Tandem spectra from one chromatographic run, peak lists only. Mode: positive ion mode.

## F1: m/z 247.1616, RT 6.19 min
124.0866 <100>; 125.0874 <12>; 189.1130 <10>; 80.9460 <8>; 192.0342 <5>; 161.9569 <4>; 124.0463 <4>

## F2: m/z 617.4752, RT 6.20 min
617.4796 <100>; 339.2531 <73>; 615.5817 <57>; 393.9818 <31>; 80.9467 <25>; 478.9869 <22>; 615.4617 <21>; 539.9993 <18>; 615.5148 <17>; 559.5090 <17>; 343.2307 <16>; 604.8505 <15>; 435.9791 <14>; 351.9678 <12>; 367.9896 <12>; 415.9383 <12>; 569.9718 <12>; 603.4536 <12>; 229.9167 <11>; 284.8123 <11>; 313.2988 <11>; 107.9602 <11>

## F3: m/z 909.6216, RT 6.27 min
247.1671 <100>; 124.0842 <15>; 685.4338 <13>; 254.8231 <10>; 483.2580 <10>; 245.0942 <10>; 191.8987 <9>; 653.5834 <9>; 388.7260 <9>; 505.6751 <9>; 381.2926 <8>; 352.7882 <8>; 427.1627 <8>; 825.4415 <8>; 243.8471 <8>; 363.1056 <8>; 499.3368 <8>; 311.8647 <7>; 480.9293 <7>; 667.8010 <7>; 178.9799 <7>; 333.0112 <7>

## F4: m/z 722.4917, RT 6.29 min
685.4355 <100>; 686.4395 <26>; 663.4512 <12>; 664.4574 <9>; 495.2658 <6>; 607.3993 <5>; 551.3304 <4>

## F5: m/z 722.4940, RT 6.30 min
685.4373 <100>; 686.4399 <26>; 663.4557 <12>; 664.4589 <11>

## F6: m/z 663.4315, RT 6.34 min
607.3919 <100>; 551.3296 <86>; 495.2739 <72>; 496.2764 <47>; 608.3955 <42>; 552.3292 <37>; 439.2072 <34>; 383.1415 <22>; 440.2119 <19>; 497.2727 <14>; 180.8700 <11>; 609.3997 <11>; 327.0744 <11>; 327.0089 <10>; 551.4131 <10>; 344.0392 <9>; 493.3549 <9>; 146.9394 <9>; 629.6138 <9>; 278.8073 <9>; 384.1397 <9>; 626.4839 <9>

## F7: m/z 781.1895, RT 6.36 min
781.1912 <100>; 778.5283 <10>; 355.0612 <9>; 356.0710 <7>; 446.7074 <7>; 424.7373 <7>; 447.1161 <7>; 359.0339 <6>; 437.8276 <6>; 637.3650 <6>; 778.2325 <6>; 124.0933 <6>; 133.9806 <6>; 446.8336 <6>; 203.1044 <6>; 504.1093 <6>; 555.0364 <6>; 664.1480 <5>; 643.0428 <5>; 737.3840 <5>; 299.0685 <5>; 357.0610 <5>

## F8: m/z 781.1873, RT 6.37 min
781.1868 <100>; 371.0995 <11>; 447.1131 <8>; 355.0710 <6>; 274.8857 <5>; 431.0924 <5>; 372.1078 <5>; 342.7810 <4>; 400.7414 <4>; 356.0689 <4>; 281.0564 <4>; 446.1189 <3>; 150.0502 <3>; 753.8435 <3>; 357.0758 <3>; 373.1002 <3>; 617.3235 <3>; 284.8133 <3>; 352.7861 <3>; 437.1925 <3>; 445.1284 <3>; 352.8126 <3>

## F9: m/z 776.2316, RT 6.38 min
371.1011 <100>; 299.0592 <70>; 355.0746 <68>; 223.0649 <67>; 282.0533 <56>; 356.0707 <48>; 372.1024 <44>; 267.0001 <42>; 430.0942 <32>; 503.1048 <31>; 445.1303 <30>; 429.0841 <27>; 285.0173 <26>; 357.0655 <26>; 359.0299 <25>; 228.9052 <23>; 225.0554 <23>; 505.0958 <23>; 221.0822 <22>; 504.1223 <22>; 519.1332 <22>; 358.0655 <21>

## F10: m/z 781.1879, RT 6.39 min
781.1895 <100>; 371.1050 <9>; 356.0699 <7>; 446.1175 <6>; 223.0598 <6>; 355.0740 <6>; 284.8065 <5>; 373.1009 <5>; 374.0935 <5>; 372.1045 <4>; 590.2495 <4>; 617.4666 <4>; 184.0734 <4>; 357.0722 <4>; 169.1642 <4>; 381.3018 <4>; 430.0972 <4>; 546.6487 <4>; 342.7801 <4>; 355.2696 <4>; 548.8412 <3>; 443.7850 <3>

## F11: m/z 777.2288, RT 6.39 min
355.0693 <100>; 371.0971 <40>; 373.0995 <30>; 223.0652 <30>; 225.0592 <24>; 225.0450 <19>; 116.1057 <17>; 359.0269 <17>; 445.1129 <17>; 448.1106 <16>; 751.6506 <16>; 446.1172 <15>; 224.0668 <15>; 299.0600 <15>; 447.1139 <14>; 274.1289 <13>; 321.2468 <13>; 555.2528 <13>; 451.9181 <12>; 372.0960 <12>; 216.9295 <11>; 286.1343 <11>

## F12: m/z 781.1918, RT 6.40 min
781.1887 <100>; 447.1158 <13>; 371.0979 <9>; 619.4189 <9>; 372.1048 <8>; 357.0733 <7>; 505.0999 <7>; 155.0659 <6>; 615.4653 <6>; 289.1828 <5>; 479.3443 <5>; 243.9485 <5>; 425.1326 <5>; 268.0234 <5>; 445.2054 <5>; 519.2617 <5>; 216.9240 <5>; 389.0185 <5>; 414.8490 <5>; 371.8225 <5>; 418.7425 <5>; 576.4432 <5>

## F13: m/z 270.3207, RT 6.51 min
186.2172 <100>; 80.9449 <64>; 97.0981 <59>; 255.8652 <57>; 181.0815 <45>

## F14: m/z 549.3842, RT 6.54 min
464.6891 <100>; 90.9753 <96>; 264.2307 <89>; 215.0920 <87>; 306.1397 <87>; 405.7576 <79>; 190.9031 <77>; 233.8814 <68>; 534.4540 <68>; 364.2791 <66>; 503.9255 <66>; 512.9847 <66>; 158.9653 <62>; 294.2483 <62>; 350.8561 <62>; 373.1368 <62>; 349.1906 <60>; 546.3723 <60>; 385.2661 <55>; 547.4283 <55>; 340.8368 <53>; 439.8096 <53>

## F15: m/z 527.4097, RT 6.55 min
527.4029 <100>; 190.9027 <78>; 525.3865 <19>; 313.9322 <15>; 264.2181 <11>; 320.8681 <11>; 524.2910 <11>; 356.9476 <11>; 300.9637 <10>; 342.7791 <10>; 233.8575 <10>; 258.8919 <10>; 415.2369 <10>; 80.9471 <9>; 226.9549 <9>; 525.4229 <9>; 349.2958 <9>; 363.8207 <9>; 208.9158 <8>; 325.0980 <8>; 350.9495 <8>; 369.8119 <8>

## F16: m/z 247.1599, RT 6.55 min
124.0869 <100>; 206.1398 <19>; 125.0851 <8>; 80.9410 <5>; 165.1202 <4>; 162.9057 <4>

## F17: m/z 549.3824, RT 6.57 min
80.9478 <100>; 298.3506 <59>; 315.1946 <39>; 351.9007 <38>; 300.8512 <36>; 148.9338 <35>; 157.1022 <35>; 367.1764 <35>; 547.3856 <33>; 208.9067 <29>; 481.3130 <29>; 213.9856 <28>; 266.9166 <27>; 483.7055 <27>; 547.4523 <27>; 362.7615 <26>; 184.8900 <25>; 271.8599 <25>; 411.8404 <25>; 533.2628 <25>; 535.8402 <25>; 549.3896 <25>

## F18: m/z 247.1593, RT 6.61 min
124.0867 <100>; 125.0891 <15>; 80.9463 <7>; 236.9001 <5>; 206.1392 <4>

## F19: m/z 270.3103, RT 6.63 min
254.2451 <100>; 267.0182 <67>; 228.1237 <45>; 187.2310 <44>; 163.1098 <36>; 132.9859 <32>; 242.2495 <29>

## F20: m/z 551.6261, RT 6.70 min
551.6297 <100>; 216.9195 <19>; 549.5026 <15>; 300.3140 <13>; 385.7498 <13>; 319.1615 <11>; 90.9772 <11>; 298.3412 <11>; 242.8534 <9>; 155.0715 <9>; 390.1842 <9>; 527.1198 <9>; 188.9947 <8>; 371.1070 <8>; 393.7794 <8>; 373.2343 <8>; 548.6124 <8>; 401.7459 <8>; 380.7651 <7>; 548.8042 <7>; 219.9038 <7>; 300.9979 <7>

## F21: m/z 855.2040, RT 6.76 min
855.2046 <100>; 356.0715 <33>; 447.1146 <21>; 445.1256 <16>; 372.1010 <14>; 373.0938 <11>; 818.2372 <10>; 361.0228 <9>; 355.0653 <9>; 300.9906 <8>; 339.0347 <8>; 357.0724 <8>; 281.0482 <8>; 302.0562 <8>; 563.6642 <8>; 208.8895 <8>; 300.0611 <7>; 371.1082 <7>; 840.0853 <7>; 446.1216 <7>; 616.7131 <7>; 297.1039 <6>

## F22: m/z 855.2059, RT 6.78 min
855.2000 <100>; 373.0999 <30>; 358.8368 <22>; 371.0994 <22>; 372.0968 <20>; 357.0650 <18>; 225.0510 <18>; 355.0804 <16>; 375.0786 <14>; 341.0125 <14>; 266.9931 <13>; 147.0694 <13>; 349.2460 <13>; 282.0576 <12>; 208.9218 <12>; 412.8489 <11>; 429.1745 <11>; 474.9913 <9>; 166.8784 <9>; 346.9503 <9>; 360.0247 <9>; 269.0046 <9>

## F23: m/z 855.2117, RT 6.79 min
356.0714 <100>; 218.9285 <65>; 221.0904 <62>; 511.2510 <58>; 853.1563 <58>; 355.0680 <52>; 693.5329 <52>; 308.8173 <49>; 445.1405 <49>; 852.7100 <49>; 286.0151 <47>; 342.7683 <47>; 476.7447 <47>; 573.7592 <47>; 741.5134 <47>; 458.6810 <46>; 523.7748 <44>; 596.1826 <43>; 852.3031 <43>; 426.7447 <42>; 445.9355 <42>; 517.6798 <42>

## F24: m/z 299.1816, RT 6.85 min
299.1852 <100>; 184.8895 <19>; 90.9757 <9>; 252.9707 <8>; 255.1542 <8>; 213.0130 <8>; 165.9252 <8>

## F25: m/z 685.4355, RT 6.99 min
685.4326 <100>; 683.4528 <23>; 206.8888 <15>; 216.9243 <14>; 215.0747 <12>; 299.1130 <11>; 674.9907 <11>; 307.9237 <10>; 406.2806 <9>; 181.9435 <9>; 309.0250 <9>; 655.4395 <9>; 360.9600 <8>; 669.9234 <8>; 254.7961 <8>; 115.1117 <8>; 263.9294 <8>; 115.9613 <7>; 576.0456 <7>; 682.6044 <7>; 560.9545 <7>; 683.5823 <7>

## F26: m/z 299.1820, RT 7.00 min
299.1815 <100>; 253.1819 <14>; 193.0845 <8>; 297.2238 <7>; 164.0276 <6>; 255.1318 <6>; 242.8569 <6>; 232.9649 <5>; 175.0321 <4>; 80.9483 <3>

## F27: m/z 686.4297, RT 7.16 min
80.9477 <100>; 355.0687 <67>; 78.8917 <63>; 465.7854 <60>; 397.0122 <54>; 293.8615 <50>; 284.9886 <49>; 669.8637 <49>; 671.4587 <47>; 216.9237 <46>; 315.1181 <46>; 470.8806 <46>; 218.9210 <44>; 192.7868 <43>; 518.9890 <42>; 638.7914 <42>; 146.9634 <40>; 327.0428 <39>; 360.0307 <39>; 392.9494 <39>; 355.1532 <38>; 388.9365 <38>

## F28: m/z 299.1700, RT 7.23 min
90.9778 <100>; 148.9346 <63>; 184.8889 <59>; 82.9471 <41>; 282.2972 <28>; 208.8713 <26>; 182.8920 <23>

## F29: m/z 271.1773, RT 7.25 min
147.0511 <100>; 135.0020 <91>

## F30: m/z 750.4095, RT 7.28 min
709.3860 <100>; 711.3666 <49>; 710.3829 <37>; 712.3698 <15>; 693.3359 <14>; 711.4102 <13>; 164.9250 <11>; 713.3906 <11>; 432.7103 <10>; 527.1146 <10>; 655.9161 <10>; 282.0025 <9>; 380.8866 <9>; 416.7649 <9>; 216.9243 <9>; 304.8005 <9>; 462.8877 <9>; 636.6239 <9>; 690.9148 <9>; 275.3167 <8>; 288.8884 <8>; 296.7888 <8>

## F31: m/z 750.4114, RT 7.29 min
709.3786 <100>; 710.3798 <50>; 711.3803 <37>; 712.3885 <20>; 410.8667 <10>; 414.8591 <10>; 176.0349 <8>; 394.7712 <8>; 693.3420 <8>; 261.8810 <7>; 713.3936 <7>; 248.8648 <7>; 344.7725 <7>; 350.9395 <7>; 355.2890 <7>; 418.9045 <7>; 713.3458 <6>; 300.7954 <6>; 397.1876 <6>; 371.1188 <6>; 511.4084 <6>; 280.0511 <5>

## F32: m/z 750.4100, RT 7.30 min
709.3821 <100>; 711.3795 <49>; 710.3799 <48>; 712.3834 <44>; 693.3412 <7>; 300.9910 <6>; 297.9066 <6>; 387.2046 <6>; 433.1888 <6>; 331.1458 <6>; 518.7455 <6>; 515.7677 <5>; 172.0105 <5>; 552.8959 <5>; 654.3109 <5>; 80.9475 <5>; 478.7499 <5>; 578.9980 <5>; 545.0573 <5>; 584.4811 <5>; 449.9959 <5>; 469.9220 <5>

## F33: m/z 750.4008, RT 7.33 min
709.3841 <100>; 710.3854 <53>; 711.3821 <39>; 693.3441 <16>; 712.3874 <13>; 695.3556 <7>; 331.1442 <7>; 713.3773 <7>; 407.1792 <7>; 507.1912 <6>; 489.1891 <6>; 709.2965 <6>; 409.2260 <5>; 188.9601 <5>; 537.9979 <5>; 588.7390 <5>; 137.0521 <4>; 289.1949 <4>; 638.2878 <4>; 696.3436 <4>; 354.9696 <4>; 750.4116 <4>

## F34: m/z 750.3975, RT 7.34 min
709.3826 <100>; 711.3837 <43>; 710.3922 <41>; 712.3843 <23>; 693.3422 <12>; 473.1506 <9>; 331.1517 <9>; 315.0538 <6>; 713.3994 <6>; 80.9490 <5>; 206.8905 <5>; 442.8596 <5>; 695.3476 <5>; 293.9460 <5>; 268.7959 <5>; 260.9304 <5>; 363.2671 <5>; 412.7910 <5>; 274.9112 <4>; 344.7744 <4>; 418.8316 <4>; 637.2408 <4>

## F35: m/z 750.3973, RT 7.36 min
709.3830 <100>; 710.3848 <43>; 711.3777 <38>; 712.3894 <21>; 693.3467 <20>; 331.1486 <9>; 216.9258 <9>; 473.1649 <7>; 487.1861 <7>; 573.2448 <7>; 226.9510 <6>; 713.3819 <5>; 619.5396 <5>; 637.2808 <5>; 158.9653 <5>; 420.8044 <4>; 471.1442 <4>; 695.3367 <4>

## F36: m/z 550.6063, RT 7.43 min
162.9449 <100>; 185.8972 <100>; 298.3512 <100>; 412.0081 <78>; 413.3423 <76>; 206.8971 <71>; 227.9599 <71>; 90.9778 <67>; 412.8542 <67>; 368.9791 <64>; 184.8899 <62>; 252.8545 <62>; 218.9265 <60>; 448.7405 <60>; 286.8277 <53>; 244.8382 <51>; 216.9223 <49>; 400.7426 <49>; 522.1350 <49>; 175.9511 <44>; 355.8458 <44>; 436.8029 <44>

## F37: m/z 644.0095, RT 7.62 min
644.0154 <100>; 217.8186 <9>; 389.9825 <7>; 226.8929 <7>; 499.7223 <6>; 621.9871 <6>; 310.8267 <6>; 334.8151 <6>; 272.7793 <5>; 561.6515 <5>; 187.0799 <5>; 440.7152 <5>; 381.7986 <5>; 467.7513 <4>; 541.8002 <4>; 443.8405 <4>

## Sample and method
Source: Homo sapiens
Acquired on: maXis
Preparation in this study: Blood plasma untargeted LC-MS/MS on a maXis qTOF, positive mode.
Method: LC-MS/MS positive mode maXis
Material: blood plasma
Clinical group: after antibiotics
Time: 000 min after dosing
Treatment: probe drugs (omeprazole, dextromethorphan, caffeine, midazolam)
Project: INN - Drug Metabolism Blood
